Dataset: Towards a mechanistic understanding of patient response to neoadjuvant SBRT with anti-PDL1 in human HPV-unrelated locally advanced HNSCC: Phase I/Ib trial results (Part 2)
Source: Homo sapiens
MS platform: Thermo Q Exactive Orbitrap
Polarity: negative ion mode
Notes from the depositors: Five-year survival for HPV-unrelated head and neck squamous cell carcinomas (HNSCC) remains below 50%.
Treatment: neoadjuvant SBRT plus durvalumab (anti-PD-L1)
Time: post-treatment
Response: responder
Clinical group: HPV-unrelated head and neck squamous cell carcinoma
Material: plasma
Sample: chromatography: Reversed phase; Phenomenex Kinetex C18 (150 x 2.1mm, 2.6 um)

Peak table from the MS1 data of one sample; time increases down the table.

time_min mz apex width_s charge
3.34 246.053 5.2e4 44 -
3.34 232.037 5.2e4 26 -
3.34 157.027 4.7e4 8 -
3.34 212.021 4.1e4 6 -
3.34 279.075 3.6e4 7 -
3.34 197.070 3.2e4 3 -
3.34 254.043 3.2e4 2 -
3.34 238.073 3.1e4 4 -
3.34 185.029 2.9e4 2 -
3.34 148.025 2.1e5 44 -
3.34 185.033 1.1e5 42 -
3.34 176.020 9.1e4 44 -
3.34 139.025 7.7e4 10 -
3.34 254.079 6.8e4 39 -
3.34 159.049 5.8e4 39 -
3.34 150.017 5.3e4 37 -
3.34 218.068 5.0e4 43 -
3.34 189.028 4.7e4 34 -
3.34 263.080 4.6e4 39 -
3.34 162.053 4.1e4 35 -
3.34 166.025 4.1e4 10 -
3.34 96.031 4.0e4 12 -
3.34 192.015 4.0e4 14 -
3.34 189.060 3.9e4 28 -
3.34 256.059 3.4e4 9 -
3.34 194.010 3.1e4 5 -
3.34 164.028 2.9e4 5 -
3.35 109.027 3.9e4 14 -
3.35 191.020 3.1e4 6 -
3.36 131.011 2.2e5 44 -
3.36 162.041 2.1e5 44 -
3.36 165.020 1.5e5 26 -
3.36 200.021 8.6e4 30 -
3.36 179.035 7.3e4 44 -
3.36 170.022 6.8e4 44 -
3.36 249.053 5.6e4 20 -
3.36 127.016 5.1e4 6 -
3.36 227.032 4.7e4 44 -
3.36 186.030 4.4e4 26 -
3.36 129.045 4.3e4 34 -
3.36 194.021 3.8e4 12 -
3.36 173.029 3.7e4 14 -
3.36 247.048 3.7e4 12 -
3.36 262.048 3.6e4 4 -
3.36 278.116 3.4e4 5 -
3.36 103.029 2.8e4 4 -
3.36 133.998 2.3e5 44 -
3.36 183.030 2.3e5 30 -
3.36 175.025 2.1e5 44 -
3.36 185.046 2.1e5 44 -
3.36 148.014 2.0e5 43 -
3.36 169.015 2.0e5 39 -
3.36 207.042 2.0e5 44 -
3.36 227.068 1.8e5 42 -
3.36 181.051 1.8e5 42 -
3.36 221.057 1.7e5 44 -
3.36 187.062 1.6e5 44 -
3.36 132.006 1.5e5 44 -
3.36 135.019 1.5e5 44 -
3.36 183.067 1.5e5 45 -
3.36 162.030 1.4e5 44 -
3.36 160.014 1.4e5 30 -
3.36 210.041 1.3e5 42 -
3.36 133.039 1.3e5 54 -
3.36 208.062 1.2e5 44 -
3.36 196.026 1.2e5 42 -
3.36 145.027 1.2e5 39 -
3.36 121.003 1.2e5 44 -
3.36 164.045 1.1e5 54 -
3.36 197.046 1.1e5 25 -
3.36 206.046 1.0e5 42 -
3.36 172.051 8.0e4 43 -
3.36 170.035 7.6e4 30 -
3.36 226.073 7.3e4 30 -
3.36 208.026 6.6e4 44 -
3.36 197.034 6.4e4 39 -
3.36 173.009 6.1e4 30 -
3.36 159.041 6.0e4 44 -
3.36 176.045 5.9e4 30 -
3.36 222.078 5.8e4 42 -
3.36 199.025 5.6e4 44 -
3.36 181.039 5.3e4 41 -
3.36 169.034 4.9e4 30 -
3.36 236.057 4.6e4 20 -
3.36 211.062 4.5e4 41 -
3.36 211.049 4.4e4 51 -
3.36 174.005 3.9e4 27 -
3.36 209.046 3.8e4 37 -
3.36 186.053 3.7e4 8 -
3.36 172.014 3.4e4 39 -
3.36 203.068 3.4e4 6 -
3.36 175.037 3.2e4 3 -
3.36 147.049 3.1e4 5 -
3.36 199.081 2.8e4 5 -
3.37 123.019 2.3e5 44 -
3.37 160.050 1.7e5 44 -
3.37 156.019 9.4e4 26 -
3.37 224.057 8.8e4 42 -
3.37 173.065 7.0e4 39 -
3.37 262.085 6.6e4 39 -
3.37 117.008 6.4e4 32 -
3.37 149.034 6.1e4 35 -
3.37 228.052 6.1e4 30 -
3.37 241.048 5.9e4 41 -
3.37 187.045 5.3e4 30 -
3.37 133.022 5.1e4 36 -
3.37 226.036 4.9e4 27 -
3.37 249.064 4.4e4 40 -
3.37 187.081 4.4e4 24 -
3.37 152.009 3.9e4 8 -
3.37 136.998 3.7e4 8 -
3.37 200.045 3.5e4 5 -
3.37 181.015 3.3e4 5 -
3.37 168.056 3.3e4 5 -
3.37 164.057 3.1e4 9 -
3.37 274.085 3.0e4 2 -
3.37 250.084 9.9e4 44 -
3.37 187.049 8.7e4 44 -
3.37 118.023 7.0e4 41 -
3.37 156.007 6.6e4 42 -
3.37 209.021 6.1e4 44 -
3.38 134.893 2.2e5 2 -
3.38 178.049 4.8e4 2 -
3.38 174.053 4.2e4 51 -
3.38 276.100 3.5e4 6 -
3.38 178.036 3.5e4 13 -
3.42 376.297 1.6e5 2 -
3.42 295.264 5.9e4 2 -
3.42 114.018 3.1e4 12 -
3.42 215.104 2.4e4 3 -
3.42 185.021 6.8e4 44 -
3.42 174.017 4.2e4 48 -
3.42 214.048 3.6e4 13 -
3.42 236.032 3.5e4 7 -
3.42 182.023 2.7e4 3 -
3.43 168.019 5.6e4 25 -
3.43 193.039 4.8e4 23 -
3.43 247.073 4.8e4 30 -
3.43 127.015 4.7e4 4 -
3.43 205.026 3.8e4 5 -
3.43 197.070 3.0e4 5 -
3.46 151.025 2.1e5 43 -
3.46 111.019 2.1e5 44 -
3.46 160.062 2.1e5 45 -
3.46 98.035 1.6e5 30 -
3.46 211.037 1.5e5 44 -
3.46 137.046 1.3e5 44 -
3.46 145.038 1.2e5 44 -
3.46 210.053 1.0e5 44 -
3.46 179.056 7.9e4 43 -
3.46 167.020 7.5e4 19 -
3.46 81.044 6.9e4 50 -
3.46 266.080 6.3e4 30 -
3.46 137.022 5.8e4 9 -
3.46 134.022 5.5e4 32 -
3.46 132.043 4.9e4 43 -
3.46 261.064 4.8e4 43 -
3.46 192.052 4.6e4 18 -
3.46 228.064 4.3e4 27 -
3.46 127.016 4.2e4 5 -
3.46 166.025 3.6e4 5 -
3.46 280.095 2.9e4 7 -
3.47 114.008 1.6e5 6 -
3.47 173.057 8.9e4 48 -
3.47 88.005 3.8e4 3 -
3.47 94.028 3.7e4 52 -
3.47 188.033 3.5e4 10 -
3.47 186.053 3.0e4 2 -
3.47 151.014 3.0e4 3 -
3.47 168.056 2.9e4 3 -
3.47 178.049 2.9e4 4 -
3.47 199.045 2.8e4 4 -
3.48 96.055 1.2e5 44 -
3.48 185.082 1.2e5 48 -
3.48 229.084 6.4e4 44 -
3.48 203.057 5.8e4 48 -
3.48 121.059 5.6e4 37 -
3.48 215.057 2.9e4 2 -
3.48 291.075 2.9e4 4 -
3.48 134.011 2.6e4 4 -
3.48 199.073 1.8e5 48 -
3.48 154.040 9.9e4 42 -
3.48 189.052 6.0e4 43 -
3.48 174.066 5.0e4 40 -
3.48 224.094 4.9e4 45 -
3.48 275.080 4.4e4 41 -
3.48 151.061 4.0e4 52 -
3.48 240.052 3.9e4 11 -
3.48 291.111 3.7e4 5 -
3.48 139.014 3.1e4 4 -
3.48 231.042 3.0e4 3 -
3.48 136.998 3.0e4 3 -
3.48 142.003 2.9e4 6 -
3.48 175.036 2.9e4 5 -
3.48 520.392 2.8e4 2 -
3.48 273.064 2.6e4 3 -
3.49 192.031 1.1e5 42 -
3.49 243.063 6.0e4 34 -
3.49 131.024 3.7e4 2 -
3.49 173.070 3.5e4 28 -
3.49 170.071 3.0e4 13 -
3.49 114.008 1.5e5 3 -
3.49 201.041 7.1e4 44 -
3.49 185.065 6.1e4 37 -
3.49 122.022 3.3e4 14 -
3.49 150.049 3.1e4 3 -
3.51 583.256 9.0e4 3 -
3.51 193.051 3.3e4 6 -
3.51 179.020 4.0e4 18 -
3.51 278.079 3.9e4 14 -
3.52 127.016 3.8e4 3 -
3.52 100.022 3.6e4 3 -
3.52 203.068 3.5e4 6 -
3.52 88.005 3.1e4 4 -
3.52 90.016 2.8e4 3 -
3.53 109.998 1.1e5 44 -
3.53 96.031 3.8e4 3 -
3.53 199.044 3.4e4 7 -
3.54 148.070 3.9e4 26 -
3.54 276.100 3.6e4 17 -
3.54 150.041 3.1e4 4 -
3.54 117.044 4.4e4 35 -
3.54 181.015 3.2e4 5 -
3.54 147.049 2.6e4 2 -
3.55 134.058 1.6e5 37 -
3.55 189.041 1.4e5 44 -
3.55 248.069 9.5e4 42 -
3.55 188.045 4.2e4 42 -
3.55 279.075 4.1e4 7 -
3.55 247.048 3.9e4 6 -
3.55 231.042 3.7e4 3 -
3.55 109.027 3.6e4 9 -
3.55 194.021 3.3e4 6 -
3.55 186.053 3.2e4 5 -
3.55 196.050 7.1e4 42 -
3.55 178.061 4.5e4 44 -
3.55 214.109 2.7e4 2 -
3.57 107.036 1.5e5 43 -
3.57 235.037 4.6e4 43 -
3.57 136.998 3.1e4 8 -
3.57 154.027 1.9e5 12 -
3.57 114.008 1.6e5 5 -
3.57 168.043 1.0e5 42 -
3.57 157.027 5.3e4 18 -
3.58 214.092 2.8e4 4 -
3.59 264.100 7.4e4 39 -
3.59 278.116 5.1e4 14 -
3.60 174.077 1.4e5 44 -
3.60 134.071 1.0e5 55 -
3.60 190.073 8.5e4 31 -
3.60 161.082 1.7e5 45 -
3.60 252.100 1.7e5 16 -
3.60 210.078 1.7e5 45 -
3.60 156.056 1.5e5 45 -
3.60 146.071 1.5e5 54 -
3.60 200.093 1.4e5 40 -
3.60 150.066 1.4e5 55 -
3.60 158.054 1.3e5 42 -
3.60 214.073 1.3e5 44 -
3.60 212.093 1.3e5 21 -
3.60 148.062 1.2e5 35 -
3.60 188.093 1.1e5 21 -
3.60 238.084 1.1e5 43 -
3.60 365.264 1.1e5 12 -
3.60 177.077 1.0e5 44 -
3.60 216.052 9.6e4 44 -
3.60 189.077 9.2e4 54 -
3.60 158.071 8.2e4 33 -
3.60 240.064 7.8e4 44 -
3.60 162.077 7.1e4 36 -
3.60 212.068 6.9e4 44 -
3.60 266.116 6.8e4 16 -
3.60 240.100 6.3e4 36 -
3.60 243.100 5.4e4 21 -
3.60 204.088 5.0e4 23 -
3.60 238.073 4.6e4 7 -
3.60 255.063 4.5e4 36 -
3.60 191.093 4.4e4 7 -
3.60 254.116 4.3e4 4 -
3.60 176.093 4.2e4 8 -
3.60 172.014 3.9e4 6 -
3.60 189.060 3.7e4 7 -
3.60 255.100 3.7e4 9 -
3.60 205.026 3.6e4 14 -
3.60 192.015 3.5e4 6 -
3.60 203.068 3.4e4 8 -
3.61 268.095 3.4e4 7 -
3.62 97.039 1.3e5 54 -
3.62 84.008 8.2e4 43 -
3.62 201.089 8.1e4 35 -
3.62 184.038 4.8e4 30 -
3.62 131.023 4.5e4 5 -
3.62 164.057 4.3e4 18 -
3.62 109.027 3.3e4 2 -
3.62 239.032 3.3e4 6 -
3.62 104.000 3.3e4 6 -
3.62 168.055 2.8e4 3 -
3.62 256.059 2.8e4 3 -
3.62 231.042 2.7e4 1 -
3.63 82.040 2.4e5 50 -
3.63 94.040 9.4e4 52 -
3.63 228.088 4.4e4 44 -
3.63 127.016 4.2e4 4 -
3.63 108.032 3.8e4 4 -
3.63 191.020 3.3e4 3 -
3.63 170.071 3.3e4 3 -
3.63 175.036 3.3e4 9 -
3.64 187.036 9.3e4 44 -
3.64 188.033 3.6e4 7 -
3.64 186.030 3.5e4 4 -
3.64 124.027 3.4e4 2 -
3.64 193.051 3.3e4 3 -
3.64 172.070 5.6e4 8 -
3.64 206.031 3.5e4 5 -
3.64 178.049 3.4e4 11 -
3.64 173.070 3.4e4 7 -
3.64 197.070 2.7e4 4 -
3.65 166.025 3.6e4 6 -
3.66 205.072 8.6e4 41 -
3.66 135.066 1.2e5 44 -
3.66 138.066 1.2e5 26 -
3.66 519.390 1.0e5 3 -
3.66 227.104 7.6e4 40 -
3.66 509.361 7.1e4 15 -
3.66 134.054 6.8e4 44 -
3.66 251.105 5.0e4 41 -
3.66 149.082 4.0e4 24 -
3.67 237.089 1.7e5 44 -
3.67 80.024 1.3e5 44 -
3.67 187.073 1.2e5 16 -
3.67 239.105 9.7e4 25 -
3.67 226.084 7.6e4 44 -
3.67 175.044 7.1e4 44 -
3.67 216.088 7.0e4 44 -
3.67 533.406 6.9e4 4 -
3.67 279.111 6.0e4 21 -
3.67 826.560 5.1e4 9 -
3.67 217.047 4.4e4 15 -
3.67 152.009 4.3e4 9 -
3.67 215.104 4.2e4 13 -
3.67 92.032 4.1e4 44 -
3.67 254.116 3.6e4 2 -
3.67 151.014 3.0e4 4 -
3.67 150.041 3.0e4 4 -
3.67 197.082 5.1e4 24 -
3.67 157.027 4.9e4 6 -
3.68 159.938 4.2e4 8 -
3.68 277.095 4.0e4 21 -
3.68 255.063 3.5e4 4 -
3.69 114.008 1.6e5 5 -
3.69 202.073 1.4e5 45 -
3.69 152.045 6.7e4 44 -
3.69 106.027 5.4e4 2 -
3.69 199.049 4.8e4 49 -
3.69 127.016 4.0e4 3 -
3.69 139.014 3.7e4 8 -
3.69 179.020 3.4e4 7 -
3.69 134.011 3.4e4 4 -
3.69 231.042 3.1e4 3 -
3.69 96.008 1.5e5 52 -
3.69 115.029 1.0e5 49 -
3.69 105.008 8.3e4 7 -
3.69 108.038 8.0e4 32 -
3.69 85.003 7.0e4 29 -
3.69 105.027 4.5e4 42 -
3.69 96.031 3.8e4 9 -
3.69 141.029 3.7e4 6 -
3.69 136.998 3.6e4 4 -
3.69 131.023 3.6e4 3 -
3.69 116.011 3.5e4 4 -
3.69 109.027 3.4e4 3 -
3.69 100.022 3.3e4 8 -
3.69 108.032 2.8e4 4 -
3.70 117.032 3.0e4 9 -
3.71 174.049 4.4e4 2 -
3.71 198.065 3.2e4 3 -
3.71 193.039 3.2e4 4 -
3.71 192.015 3.0e4 2 -
3.71 199.081 2.8e4 2 -
3.72 329.270 2.4e5 2 1
3.72 379.252 1.9e5 3 -
3.72 567.536 1.8e5 1 -
3.72 154.027 1.6e5 4 -
3.72 613.559 8.3e4 2 -
3.72 319.241 4.8e4 1 -
3.72 209.046 4.1e4 4 -
3.72 291.111 4.0e4 6 -
3.72 236.057 3.8e4 7 -
3.72 193.051 3.5e4 4 -
3.72 181.015 3.2e4 3 -
3.72 226.060 2.9e4 1 -
3.72 166.040 2.9e4 2 -
3.72 194.021 3.3e4 3 -
3.72 168.019 3.2e4 4 -
3.73 215.104 3.2e4 2 -
3.76 554.302 1.2e5 2 -
3.76 534.409 1.8e4 2 -
3.77 102.955 2.1e5 1 -
3.77 826.561 2.0e5 3 1
3.77 830.592 1.8e5 3 1
